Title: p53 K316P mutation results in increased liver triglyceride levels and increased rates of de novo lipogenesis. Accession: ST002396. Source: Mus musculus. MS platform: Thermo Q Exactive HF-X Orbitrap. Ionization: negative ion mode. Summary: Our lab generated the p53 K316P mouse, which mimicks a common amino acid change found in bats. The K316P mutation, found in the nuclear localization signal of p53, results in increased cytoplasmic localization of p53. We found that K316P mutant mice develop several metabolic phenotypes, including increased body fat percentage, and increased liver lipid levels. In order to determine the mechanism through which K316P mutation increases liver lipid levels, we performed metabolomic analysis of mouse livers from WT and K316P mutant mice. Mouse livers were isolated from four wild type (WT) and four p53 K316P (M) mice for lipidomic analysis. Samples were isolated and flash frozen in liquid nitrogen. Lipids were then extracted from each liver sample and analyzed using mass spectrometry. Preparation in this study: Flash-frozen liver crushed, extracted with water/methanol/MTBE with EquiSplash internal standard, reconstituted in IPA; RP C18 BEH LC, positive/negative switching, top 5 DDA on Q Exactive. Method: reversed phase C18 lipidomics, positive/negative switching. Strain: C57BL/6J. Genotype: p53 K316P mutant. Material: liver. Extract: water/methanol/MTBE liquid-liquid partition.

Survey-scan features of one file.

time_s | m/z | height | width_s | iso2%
613 | 1668.1213 | 8.3e5 | 10 | -
613 | 679.9821 | 5.9e5 | 14 | -
613 | 747.4958 | 5.4e5 | 9 | -
616 | 708.5459 | 9.2e5 | 5 | -
616 | 871.5681 | 7.9e5 | 6 | -
617 | 1490.0591 | 1.0e6 | 5 | -
617 | 699.4976 | 6.8e5 | 14 | -
618 | 293.1793 | 8.8e5 | 27 | -
618 | 436.2835 | 6.3e5 | 5 | -
618 | 1562.1143 | 5.0e5 | 7 | -
618 | 309.1742 | 4.5e5 | 5 | -
621 | 671.4672 | 6.6e5 | 19 | -
627 | 462.2990 | 8.2e5 | 9 | -
630 | 1508.1080 | 6.8e5 | 12 | -
633 | 678.9786 | 1.0e6 | 7 | -
645 | 499.0391 | 7.8e5 | 17 | -
645 | 764.5239 | 7.2e5 | 28 | -
645 | 1501.1124 | 5.1e5 | 9 | -
647 | 1548.1043 | 7.1e5 | 18 | -
648 | 826.5016 | 1.0e6 | 4 | -
648 | 826.5617 | 9.0e5 | 44 | -
648 | 840.5691 | 8.1e5 | 17 | -
649 | 762.5086 | 9.7e5 | 46 | -
649 | 723.4985 | 8.6e5 | 18 | -
649 | 888.4705 | 8.2e5 | 7 | -
649 | 850.5609 | 7.0e5 | 25 | -
652 | 714.5089 | 6.0e5 | 21 | -
652 | 827.5656 | 4.6e5 | 29 | -
652 | 932.6418 | 4.2e5 | 5 | -
652 | 256.0252 | 3.3e5 | 34 | -
653 | 738.5096 | 7.3e5 | 26 | -
653 | 828.5757 | 5.5e5 | 20 | -
653 | 898.5802 | 3.3e5 | 6 | -
653 | 682.0428 | 3.0e5 | 55 | -
653 | 681.0369 | 3.0e5 | 13 | -
655 | 1514.1544 | 7.9e5 | 5 | -
655 | 1558.0880 | 5.2e5 | 12 | -
655 | 1490.1461 | 4.1e5 | 5 | -
655 | 259.0172 | 2.6e5 | 13 | -
656 | 1630.1843 | 8.8e5 | 8 | -
656 | 1593.1673 | 6.9e5 | 10 | -
656 | 701.5136 | 6.8e5 | 12 | -
656 | 321.2108 | 3.2e5 | 13 | -
656 | 832.5130 | 2.8e5 | 12 | -
657 | 912.5952 | 6.5e5 | 5 | -
657 | 768.9369 | 5.5e5 | 7 | -
657 | 1584.0970 | 5.2e5 | 10 | -
657 | 1541.1339 | 4.8e5 | 8 | -
657 | 905.5337 | 4.5e5 | 8 | -
657 | 904.5301 | 4.5e5 | 8 | -
657 | 1582.1720 | 4.0e5 | 5 | -
657 | 914.4860 | 3.6e5 | 8 | -
657 | 852.5208 | 3.4e5 | 8 | -
657 | 303.0271 | 3.0e5 | 53 | -
657 | 807.5766 | 2.9e5 | 8 | -
659 | 1522.8642 | 7.1e5 | 5 | -
659 | 305.2490 | 4.9e5 | 8 | -
659 | 1800.1190 | 4.7e5 | 47 | -
659 | 826.5159 | 4.6e5 | 7 | -
659 | 266.1516 | 4.5e5 | 22 | -
659 | 815.5647 | 2.9e5 | 11 | -
659 | 888.6245 | 2.0e5 | 8 | -
659 | 313.0478 | 1.9e5 | 11 | -
659 | 254.9864 | 1.8e5 | 12 | -
660 | 1542.0825 | 9.1e5 | 5 | 90
660 | 1518.0900 | 7.9e5 | 8 | -
660 | 1572.1027 | 6.2e5 | 4 | 76
660 | 862.6013 | 4.7e5 | 17 | -
660 | 1588.1589 | 3.9e5 | 9 | -
660 | 1438.8789 | 3.5e5 | 5 | -
660 | 485.2799 | 2.9e5 | 8 | -
660 | 297.1531 | 2.6e5 | 9 | -
660 | 1365.9779 | 2.1e5 | 12 | -
661 | 808.5059 | 6.2e5 | 7 | -
661 | 1494.0901 | 5.5e5 | 5 | -
661 | 895.4700 | 4.8e5 | 4 | -
661 | 1510.1101 | 3.5e5 | 5 | -
661 | 864.5244 | 2.9e5 | 15 | -
661 | 709.5628 | 2.6e5 | 8 | -
663 | 886.5185 | 4.1e5 | 5 | -
664 | 814.5608 | 4.0e5 | 20 | -
664 | 829.5799 | 2.3e5 | 5 | -
664 | 724.5013 | 2.1e5 | 5 | -
664 | 647.4671 | 2.1e5 | 5 | -
665 | 810.6012 | 8.8e5 | 7 | -
665 | 309.1744 | 7.9e5 | 11 | -
665 | 1539.1549 | 6.1e5 | 8 | -
665 | 1159.7204 | 4.2e5 | 5 | -
665 | 473.2833 | 2.3e5 | 13 | -
667 | 887.5620 | 7.3e5 | 7 | -
667 | 1581.1662 | 6.7e5 | 5 | -
667 | 353.2006 | 5.4e5 | 29 | -
667 | 1565.9630 | 4.0e5 | 53 | -
667 | 441.2532 | 3.0e5 | 22 | -
668 | 874.5814 | 9.9e5 | 7 | -
668 | 1568.1842 | 9.0e5 | 5 | -
668 | 950.6113 | 7.3e5 | 8 | -
668 | 1544.1635 | 6.9e5 | 5 | -
668 | 1633.1983 | 6.3e5 | 7 | -
668 | 1530.1443 | 5.4e5 | 7 | -
668 | 1565.1577 | 5.2e5 | 13 | -
668 | 1650.1649 | 4.4e5 | 7 | -
668 | 864.5720 | 4.0e5 | 20 | -
668 | 876.6337 | 3.8e5 | 8 | -
668 | 786.6068 | 3.6e5 | 8 | -
668 | 279.2332 | 3.1e5 | 11 | -
668 | 774.5481 | 3.1e5 | 13 | -
669 | 1662.1915 | 6.8e5 | 5 | -
669 | 1611.1959 | 5.2e5 | 7 | -
669 | 673.4827 | 4.6e5 | 56 | -
669 | 508.3412 | 3.2e5 | 5 | -
669 | 1052.7581 | 2.6e5 | 5 | -
670 | 218.7158 | 7.9e5 | 16 | -
670 | 1514.1518 | 7.1e5 | 7 | 60
670 | 1799.1163 | 5.4e5 | 43 | -
670 | 968.5837 | 5.2e5 | 8 | -
670 | 824.5797 | 5.0e5 | 8 | -
670 | 1686.2471 | 4.5e5 | 8 | -
670 | 281.2488 | 4.2e5 | 8 | -
670 | 650.0518 | 3.4e5 | 17 | -
670 | 1091.7538 | 3.1e5 | 24 | -
670 | 1465.9695 | 2.6e5 | 44 | -
670 | 242.9865 | 1.6e5 | 40 | -
672 | 701.5130 | 4.1e5 | 24 | -
673 | 1591.2353 | 7.6e5 | 8 | -
673 | 890.6315 | 5.9e5 | 5 | -
673 | 886.6467 | 4.7e5 | 9 | -
673 | 1711.2578 | 4.6e5 | 7 | -
673 | 1134.7536 | 3.5e5 | 34 | -
673 | 1578.2084 | 3.4e5 | 8 | -
673 | 866.5887 | 2.9e5 | 13 | -
674 | 1667.3274 | 8.3e5 | 5 | -
674 | 845.6344 | 7.0e5 | 5 | -
674 | 1640.3108 | 6.5e5 | 7 | -
674 | 662.5750 | 4.0e5 | 7 | -
674 | 699.4986 | 3.5e5 | 40 | -
674 | 356.9979 | 1.3e5 | 31 | -
676 | 1673.2535 | 9.5e5 | 5 | -
676 | 1588.2823 | 8.0e5 | 5 | -
676 | 564.5369 | 7.9e5 | 5 | -
676 | 1500.9183 | 7.8e5 | 5 | 58
676 | 848.5966 | 7.2e5 | 8 | -
676 | 793.6013 | 5.0e5 | 5 | -
676 | 819.6182 | 4.7e5 | 24 | -
676 | 1685.2447 | 4.5e5 | 9 | -
676 | 772.6316 | 3.9e5 | 8 | -
676 | 616.5693 | 3.1e5 | 5 | -
676 | 452.0373 | 2.3e5 | 32 | -
677 | 1553.2066 | 8.2e5 | 8 | 105
677 | 636.5590 | 5.5e5 | 8 | -
677 | 590.5530 | 5.3e5 | 7 | -
677 | 875.6162 | 4.9e5 | 8 | -
677 | 688.5902 | 4.2e5 | 9 | -
677 | 1211.7539 | 3.7e5 | 8 | -
677 | 695.5484 | 2.6e5 | 19 | -
677 | 313.0481 | 2.1e5 | 30 | -
677 | 782.4988 | 1.8e5 | 12 | -
678 | 1558.1795 | 7.9e5 | 9 | -
678 | 1605.2353 | 7.5e5 | 7 | 55
678 | 1265.8123 | 6.9e5 | 5 | -
678 | 1529.2053 | 5.5e5 | 7 | -
678 | 1531.2089 | 2.8e5 | 7 | -
678 | 1533.1677 | 2.4e5 | 7 | -
680 | 1591.1501 | 9.2e5 | 5 | -
680 | 1562.1126 | 7.9e5 | 4 | -
680 | 1249.8181 | 7.5e5 | 5 | 32
680 | 930.5480 | 5.3e5 | 7 | -
680 | 1564.1238 | 4.3e5 | 5 | -
680 | 852.5319 | 4.0e5 | 7 | -
680 | 786.5300 | 3.5e5 | 8 | -
680 | 1567.1568 | 3.5e5 | 4 | -
680 | 939.4976 | 3.2e5 | 7 | -
680 | 879.5486 | 3.0e5 | 7 | -
680 | 404.9976 | 1.1e5 | 9 | -
681 | 816.6157 | 9.8e5 | 8 | 49
681 | 1512.1011 | 4.8e5 | 5 | -
681 | 880.5312 | 4.4e5 | 5 | -
681 | 829.5338 | 2.7e5 | 8 | -
681 | 716.5257 | 1.6e5 | 11 | -
682 | 855.5963 | 8.1e5 | 20 | -
682 | 698.5509 | 4.9e5 | 5 | -
682 | 908.6391 | 4.9e5 | 8 | -
682 | 1538.1130 | 3.0e5 | 7 | -
682 | 887.5617 | 2.5e5 | 22 | -
682 | 714.5458 | 2.4e5 | 11 | -
684 | 842.6308 | 8.4e5 | 7 | -
684 | 736.5671 | 3.3e5 | 7 | -
684 | 832.5126 | 2.5e5 | 22 | -
684 | 647.4668 | 1.6e5 | 26 | -
685 | 870.5650 | 8.3e5 | 5 | -
685 | 825.6219 | 5.9e5 | 7 | -
685 | 755.5826 | 2.9e5 | 5 | -
685 | 860.5378 | 1.9e5 | 7 | -
685 | 830.5326 | 1.3e5 | 8 | -
685 | 1198.8205 | 1.2e5 | 8 | -
685 | 411.0069 | 1.2e5 | 14 | -
685 | 458.9898 | 1.1e5 | 18 | -
685 | 483.0080 | 1.1e5 | 22 | -
685 | 236.9955 | 1.0e5 | 15 | -
685 | 583.0406 | 9.8e4 | 18 | -
